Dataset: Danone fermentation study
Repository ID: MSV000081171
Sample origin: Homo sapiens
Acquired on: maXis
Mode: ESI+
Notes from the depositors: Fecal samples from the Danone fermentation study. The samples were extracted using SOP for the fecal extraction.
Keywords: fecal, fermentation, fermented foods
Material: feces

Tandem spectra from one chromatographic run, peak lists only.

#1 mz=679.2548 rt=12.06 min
(365.1369 1000)
(337.1039 466)
(366.1432 222)
(338.1088 79)
(602.8625 64)
(365.0802 61)
(407.2830 42)
(414.7079 42)
(624.8275 40)
(486.7850 39)
(571.3126 39)
(607.9384 36)
(612.7956 36)
(648.8547 36)
(426.8088 33)
(436.0207 33)
(643.7222 33)
(570.8360 31)
(484.6924 28)
(520.7249 28)
(607.7333 28)
(639.5411 28)
(502.9304 27)
(532.0171 27)
(549.7020 27)
(557.8463 27)
(578.5230 27)
(163.0751 25)

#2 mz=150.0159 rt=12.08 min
(105.0336 1000)
(150.0142 198)
(135.1046 192)
(132.0040 123)
(95.0491 97)
(140.0665 83)
(110.0880 75)
(109.0646 69)

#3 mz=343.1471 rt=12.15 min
(163.0730 1000)
(164.0779 362)
(105.0316 322)
(106.0463 85)
(226.9632 77)
(207.1229 59)
(233.0431 57)
(281.9702 53)
(133.1001 51)
(171.8618 49)
(233.1270 47)
(287.9012 47)
(273.0942 40)
(327.1778 40)
(185.0419 36)
(285.8865 36)
(298.1084 36)
(341.2719 36)

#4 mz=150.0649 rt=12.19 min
(105.0337 1000)
(150.0617 634)
(106.9752 84)
(132.0049 71)
(95.0488 68)
(122.0189 52)

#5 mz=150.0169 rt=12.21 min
(105.0339 1000)
(150.0163 706)
(135.1028 441)
(106.0373 232)
(77.0411 209)
(131.9634 169)
(83.9408 164)
(127.9776 164)
(132.0078 158)
(80.9925 153)
(99.0039 147)
(104.0103 141)

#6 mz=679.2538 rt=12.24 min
(365.1385 1000)
(337.1064 571)
(366.1404 246)
(338.1107 154)
(588.3079 126)
(445.4383 102)
(366.1077 90)
(347.9325 78)
(575.8119 71)
(338.1689 69)
(555.8053 69)
(361.0364 66)
(373.0550 64)
(532.3582 59)
(594.5681 59)
(242.9238 57)
(331.9737 57)
(602.4593 57)
(587.9813 52)
(644.9085 50)
(367.1553 47)
(566.3013 47)
(667.0178 47)
(553.6495 45)
(333.0187 43)
(561.8577 43)
(208.9760 40)
(415.0487 40)
(522.7091 40)
(593.2739 38)
(595.0973 38)
(667.9292 38)

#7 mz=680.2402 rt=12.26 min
(365.1371 1000)
(337.1045 715)
(366.1376 325)
(338.1030 96)
(367.1420 96)
(499.8728 74)
(617.9380 74)
(411.3604 70)
(636.6985 66)
(127.9938 62)
(261.1160 60)
(365.0614 55)
(581.0430 53)
(605.2830 53)
(504.8472 49)
(566.0033 49)
(647.8958 49)
(567.8826 47)
(608.8687 47)
(618.4460 47)
(622.9034 47)
(462.7383 43)
(642.0853 43)
(339.1044 38)
(618.7676 34)

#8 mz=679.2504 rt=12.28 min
(365.1350 1000)
(337.1036 532)
(366.1336 307)
(540.1254 85)
(491.4580 80)
(527.3815 67)
(338.1173 60)
(590.4193 58)
(305.8388 55)
(365.0917 46)
(420.7239 44)
(610.1000 44)
(642.0805 42)
(300.8339 41)
(652.7301 39)
(365.0578 37)
(414.8206 35)
(434.8065 35)
(443.7263 35)
(608.2963 35)
(460.7365 34)
(551.4147 34)
(654.9399 34)
(319.2025 32)
(656.8370 32)
(474.8028 30)

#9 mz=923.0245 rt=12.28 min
(923.0109 1000)
(789.9897 677)
(677.9782 388)
(247.9327 299)
(565.9630 221)
(453.9513 147)
(319.9330 146)
(790.9960 141)
(321.9270 134)
(543.9558 128)
(454.9414 104)
(250.9114 100)
(678.9752 94)
(229.9239 90)
(413.9347 83)
(545.9539 73)
(341.9271 66)
(227.9283 62)
(657.9799 60)
(675.9780 59)
(246.9220 54)
(259.9333 54)
(245.9433 53)
(256.9648 51)
(389.9337 51)
(451.9567 51)
(243.9426 48)
(433.9474 45)
(563.9701 45)
(677.8885 45)
(254.9686 44)
(182.9785 41)
(416.0511 40)
(454.8886 40)
(542.1788 39)
(658.9713 36)

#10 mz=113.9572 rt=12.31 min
(90.9479 1000)
(108.9571 297)
(100.9436 235)
(84.0647 77)
(74.9380 65)
(111.9652 62)

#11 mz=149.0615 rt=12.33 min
(149.0599 1000)
(105.0334 199)
(106.0401 27)
(77.0383 24)
(107.9486 15)
(135.0990 12)
(138.0469 12)
(132.0037 10)

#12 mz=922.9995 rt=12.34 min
(923.0132 1000)
(789.9878 630)
(677.9720 404)
(247.9311 200)
(565.9589 170)
(790.9938 119)
(319.9315 116)
(657.9744 100)
(250.9148 97)
(229.9212 96)
(321.9323 93)
(678.9712 87)
(566.9634 80)
(543.9622 73)
(453.9469 71)
(433.9399 66)
(675.9808 66)
(545.9539 65)
(339.9358 58)
(185.9462 56)
(299.9264 55)
(342.9166 55)
(245.9398 49)
(341.9447 47)
(413.9312 47)
(246.9170 46)
(236.9604 45)
(556.0109 45)
(320.9182 43)
(452.9266 43)
(232.9182 42)
(451.9599 39)
(434.9492 36)
(747.1389 35)
(229.9474 35)
(655.9745 35)

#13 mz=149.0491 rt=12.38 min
(105.0339 1000)
(131.0838 93)
(95.0525 81)
(84.9603 74)
(132.0004 71)
(134.0980 65)
(130.0083 62)
(135.1013 59)

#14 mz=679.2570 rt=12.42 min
(365.1358 1000)
(337.1068 653)
(366.1412 374)
(190.9699 67)
(622.6281 52)
(365.6725 50)
(471.0868 49)
(197.0146 47)
(90.9794 45)
(265.0034 45)
(456.4894 45)
(630.6713 43)
(439.7651 41)
(480.8498 41)
(553.7469 41)
(521.9231 40)
(594.8467 40)
(324.8378 36)
(519.6253 36)
(223.9233 34)
(339.1058 34)
(383.0211 34)
(448.1572 34)
(582.8786 34)
(366.4496 32)
(603.8907 32)
(338.0942 31)
(367.1358 31)
(455.1728 31)
(631.6447 31)
(200.8634 29)
(434.7626 29)
(523.0136 29)
(654.3221 29)

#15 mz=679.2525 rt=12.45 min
(365.1369 1000)
(337.1039 337)
(366.1421 155)
(338.1091 126)
(367.1391 119)
(366.1053 62)
(339.1106 55)
(365.0800 55)
(484.4325 55)
(178.9991 54)
(399.0480 54)
(406.8221 50)
(480.1017 48)
(587.8762 48)
(638.6799 48)
(368.7753 41)
(547.8591 41)
(325.8599 38)
(464.9189 38)
(517.8879 38)
(632.7758 38)
(193.0158 36)
(323.1611 36)
(500.0012 36)
(300.0864 35)
(345.0802 33)
(259.8885 31)
(485.0865 31)
(566.9249 28)
(572.7322 28)

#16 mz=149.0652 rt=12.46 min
(105.0335 1000)
(135.1049 155)
(132.0039 87)
(123.0745 63)
(106.0245 61)
(130.0058 39)

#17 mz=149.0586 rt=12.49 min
(149.0590 1000)
(105.0336 185)
(106.0369 21)
(145.0051 12)
(103.0396 10)

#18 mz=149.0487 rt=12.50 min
(105.0346 1000)
(95.0518 120)
(135.1032 113)
(104.0082 90)
(144.9800 77)
(139.1823 72)
(122.0184 69)
(106.0385 59)
(138.0329 51)

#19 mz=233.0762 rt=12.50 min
(233.0772 1000)
(105.0355 121)
(215.0246 46)
(209.0587 41)
(165.9695 34)
(192.9535 33)
(193.0433 30)
(198.0143 26)
(213.0820 26)
(163.0658 25)
(179.0006 25)
(137.0626 24)
(231.0945 24)
(197.0083 22)
(160.9886 18)
(186.9388 18)

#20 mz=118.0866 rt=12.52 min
(118.0868 1000)
(85.9466 49)

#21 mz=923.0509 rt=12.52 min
(789.9922 1000)
(677.9767 643)
(247.9318 274)
(299.9299 164)
(321.9266 143)
(453.9510 143)
(229.9207 131)
(565.9626 123)
(234.9659 118)
(319.9331 105)
(175.9880 104)
(250.9169 97)
(545.9824 97)
(433.9411 91)
(678.9805 88)
(807.9922 88)
(431.9490 82)
(657.9713 78)
(790.9897 74)
(320.9315 66)
(566.9443 66)
(545.9465 63)
(268.9279 58)
(254.9701 56)
(212.9152 55)
(238.9591 53)
(249.9297 53)
(675.9820 52)
(344.9372 48)
(454.9352 48)
(227.9216 46)
(259.9324 45)
(277.9275 45)
(341.9246 45)
(358.9315 45)
(756.9867 43)

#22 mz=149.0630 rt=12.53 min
(149.0595 1000)
(105.0332 139)

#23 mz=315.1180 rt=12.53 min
(149.0591 1000)
(105.0339 124)
(150.0641 106)
(106.0394 30)
(151.0671 14)
(77.0371 10)
(272.9548 10)

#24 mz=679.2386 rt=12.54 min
(365.1359 1000)
(337.1040 340)
(366.1424 192)
(338.1089 105)
(261.1234 66)
(335.7795 60)
(295.2004 52)
(404.8009 50)
(643.5901 50)
(337.0634 48)
(518.5148 47)
(627.9987 44)
(407.1565 38)
(597.1973 38)
(382.7776 36)
(367.1390 34)
(451.0221 34)
(586.4796 34)
(459.5075 32)
(338.0210 29)
(480.9209 29)
(510.4728 29)
(339.1129 28)
(365.0842 28)
(371.8120 28)
(453.8885 28)
(626.6151 28)
(522.7216 26)
(581.9614 26)
(606.6370 25)
(448.7759 23)
(584.8354 23)

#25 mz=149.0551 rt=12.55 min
(105.0331 1000)
(135.1060 89)
(131.0338 65)
(102.0549 59)
(130.0083 59)
(123.0349 57)
(84.9598 46)
(120.9611 39)

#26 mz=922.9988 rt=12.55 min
(923.0110 1000)
(789.9904 508)
(677.9729 386)
(247.9316 192)
(565.9686 152)
(321.9244 148)
(790.9905 140)
(245.9354 90)
(433.9441 89)
(319.9344 84)
(655.9753 81)
(678.9824 79)
(545.9564 78)
(807.9939 77)
(229.9238 72)
(657.9742 70)
(453.9478 60)
(248.9160 59)
(675.9816 56)
(339.9417 55)
(451.9485 55)
(362.9207 49)
(272.9189 46)
(566.9509 46)
(258.9594 44)
(441.9899 38)
(454.9413 37)
(266.9237 35)
(267.8087 35)
(257.9369 34)
(455.9509 34)
(256.9691 31)
(679.9697 31)
(895.7225 31)
(243.0217 30)
(246.9197 30)

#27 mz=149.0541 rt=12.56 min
(105.0345 1000)
(132.0040 162)
(134.0937 73)
(106.0471 70)
(95.0720 62)
(131.9737 59)
(131.0080 54)
(135.1009 49)

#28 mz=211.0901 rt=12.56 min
(149.0593 1000)
(105.0345 241)
(150.0628 120)
(88.9499 62)
(186.9487 47)
(151.0344 39)
(99.9859 36)
(152.0418 36)
(116.9826 35)
(194.1187 35)
(174.9781 32)
(123.0435 29)
(169.1270 24)

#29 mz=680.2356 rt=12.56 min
(365.1344 1000)
(337.1052 522)
(366.1412 292)
(338.1084 108)
(367.1473 78)
(457.8717 59)
(457.9273 46)
(593.3325 45)
(550.0206 44)
(600.9917 44)
(637.5669 42)
(567.6765 41)
(105.0249 40)
(602.9755 37)
(499.9593 34)
(517.4812 34)
(591.4822 34)
(609.0695 34)
(337.7725 33)
(407.3605 33)
(546.9353 32)
(644.6974 32)
(348.9068 30)
(194.9930 29)
(276.7703 29)
(538.8365 29)
(608.6486 29)
(283.0323 28)
(613.2463 28)
(633.8582 28)
(416.9728 26)
(363.0190 25)
(366.4536 25)
(531.1250 25)
(366.1904 24)
(558.7158 24)

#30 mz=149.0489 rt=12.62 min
(105.0343 1000)
(120.0280 146)
(104.0842 133)
(135.1043 102)
(132.0081 84)

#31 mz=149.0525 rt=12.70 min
(105.0346 1000)
(106.0394 130)
(127.0425 115)

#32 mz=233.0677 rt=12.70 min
(209.0636 1000)
(105.0349 983)
(179.0032 814)
(197.0114 576)
(189.9641 559)
(163.0034 491)
(87.0460 407)
(227.9624 407)
(151.1480 373)
(171.0362 373)
(180.9931 356)
(186.9532 356)
(216.0348 339)
(180.9083 305)

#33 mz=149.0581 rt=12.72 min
(149.0593 1000)
(105.0341 231)
(106.0389 23)
(135.1031 13)
(130.0044 13)

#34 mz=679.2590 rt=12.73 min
(365.1370 1000)
(337.1035 719)
(366.1385 374)
(338.1017 299)
(521.1337 104)
(243.1023 90)
(505.5387 90)
(308.8403 81)
(532.0810 78)
(220.8629 75)
(587.5409 72)
(356.8966 70)
(512.6917 67)
(631.2155 61)
(358.8500 58)
(629.7170 55)
(464.8655 52)
(577.7639 52)
(363.2087 49)
(366.1015 49)
(373.0395 49)
(406.8156 49)
(405.0241 46)
(434.8703 46)
(511.3499 46)

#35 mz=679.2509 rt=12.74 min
(365.1352 1000)
(337.1058 510)
(366.1382 368)
(181.0168 57)
(337.0478 51)
(241.7970 45)
(365.0918 45)
(503.9707 42)
(652.0527 41)
(338.1144 39)
(105.0250 36)
(577.9828 36)
(335.8435 34)
(539.1332 34)
(365.2227 33)
(352.7901 31)
(503.8723 31)
(546.8467 31)
(340.1143 29)
(545.4999 29)
(339.0990 28)
(387.0818 28)
(510.6794 28)
(542.0974 28)
(365.3441 25)
(467.0119 25)
(585.5506 25)
(598.9758 25)
(340.3677 24)
(469.0502 24)
(635.4058 24)
(662.1907 24)
(358.2086 23)
(602.6583 23)
(410.9912 22)

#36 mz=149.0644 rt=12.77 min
(105.0348 1000)
(135.1087 140)
(95.0469 104)
(106.0333 72)

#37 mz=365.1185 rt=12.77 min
(363.2086 1000)
(320.8790 896)
(278.8402 584)
(149.0612 563)
(363.1739 563)
(164.0811 521)
(254.0357 521)
(248.9887 500)
(222.0159 479)
(265.1476 479)
(333.8937 438)
(139.1089 417)
(163.0770 417)
(212.9805 396)
(348.0082 354)
(118.9110 333)

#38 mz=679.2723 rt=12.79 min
(365.1356 1000)
(337.1052 543)
(366.1384 234)
(338.1143 91)
(163.0682 69)
(105.0346 65)
(467.0201 55)
(283.0051 53)
(347.0041 51)
(401.8298 51)
(596.9359 51)
(433.6824 48)
(394.8709 46)
(426.4240 44)
(649.7234 44)
(667.9266 42)
(118.9689 38)
(378.0643 38)
(616.1710 38)
(646.6564 38)
(338.2839 36)
(366.1055 36)
(666.5941 36)
(282.0052 34)
(337.2947 34)
(365.7013 34)
(398.9103 32)
(524.6918 32)
(598.7012 32)

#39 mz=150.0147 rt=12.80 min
(105.0336 1000)
(150.0146 524)
(135.1096 100)
(130.0097 72)
(95.0490 69)
(77.0391 62)
(122.0157 62)
(138.9442 62)
(104.0048 59)
(106.0343 59)

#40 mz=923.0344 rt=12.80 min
(789.9944 1000)
(677.9707 600)
(321.9322 249)
(565.9612 227)
(247.9319 187)
(453.9476 173)
(229.9181 170)
(545.9598 167)
(657.9722 166)
(675.9888 155)
(431.9542 141)
(246.9172 130)
(342.9184 123)
(259.9363 113)
(678.9825 104)
(454.9488 98)
(789.9315 96)
(250.9109 95)
(319.9335 93)
(563.9695 91)
(433.9364 88)
(248.9133 82)
(791.0433 72)
(341.9240 70)
(249.9304 67)
(227.9286 64)
(254.9750 61)
(339.9409 58)
(425.1174 56)
(523.9686 56)
(566.9471 56)
(359.9515 53)
(789.8919 53)
(337.1437 50)
(804.3418 50)
(411.9665 49)
